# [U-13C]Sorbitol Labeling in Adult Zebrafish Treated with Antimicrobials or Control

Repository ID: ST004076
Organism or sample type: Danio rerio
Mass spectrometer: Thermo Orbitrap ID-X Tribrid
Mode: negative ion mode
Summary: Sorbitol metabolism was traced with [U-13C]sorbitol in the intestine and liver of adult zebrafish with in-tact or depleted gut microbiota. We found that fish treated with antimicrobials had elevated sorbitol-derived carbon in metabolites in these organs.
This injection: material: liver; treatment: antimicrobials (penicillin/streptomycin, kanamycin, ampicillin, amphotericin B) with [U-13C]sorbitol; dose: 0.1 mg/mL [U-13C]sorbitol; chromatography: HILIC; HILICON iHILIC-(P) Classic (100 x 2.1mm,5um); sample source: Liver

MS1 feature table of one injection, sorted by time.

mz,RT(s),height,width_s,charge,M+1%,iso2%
156.998,417,3.2e3,5,-,-,-
112.999,417,9.1e3,51,-,-,-
103.040,418,3.3e4,71,-,-,-
217.003,418,4.7e4,57,-,-,-
121.031,418,4.5e3,10,-,-,-
127.051,419,4.3e3,9,-,-,-
156.998,419,4.0e3,5,-,-,-
80.917,419,3.6e3,16,-,-,-
114.019,419,3.3e3,13,-,-,-
134.865,420,5.6e3,32,-,-,-
116.928,420,3.6e3,26,-,-,-
166.054,420,3.0e3,3,-,-,-
143.021,421,3.2e3,46,-,-,-
136.863,421,4.0e3,11,-,-,-
103.003,422,4.5e3,26,-,-,-
121.944,423,5.0e3,15,-,-,-
103.041,423,8.4e3,5,-,-,-
209.949,423,3.0e3,5,-,-,-
120.038,424,2.2e4,14,-,-,-
173.424,424,3.0e3,34,-,-,-
101.025,425,6.9e4,3,-,-,-
119.947,425,2.7e4,13,-,-,-
248.975,425,3.1e3,5,-,-,-
71.014,426,2.8e4,3,-,-,-
115.041,426,2.9e3,5,-,-,-
217.038,427,5.4e3,5,-,-,-
116.935,427,4.8e3,7,-,-,-
243.055,427,4.4e3,33,1,27,-
210.842,427,3.1e3,8,-,-,-
150.886,428,4.1e3,17,-,-,-
117.020,428,4.1e3,8,-,-,-
92.928,429,6.5e4,45,-,-,-
215.027,429,8.8e3,8,-,-,-
162.984,429,4.6e3,3,-,-,-
360.130,429,4.0e3,7,1,20,-
149.047,429,3.3e3,10,-,-,-
272.991,429,3.0e3,11,-,-,-
113.025,429,8.5e4,11,-,-,-
71.014,429,4.6e4,8,-,-,-
94.925,429,3.5e4,44,-,-,-
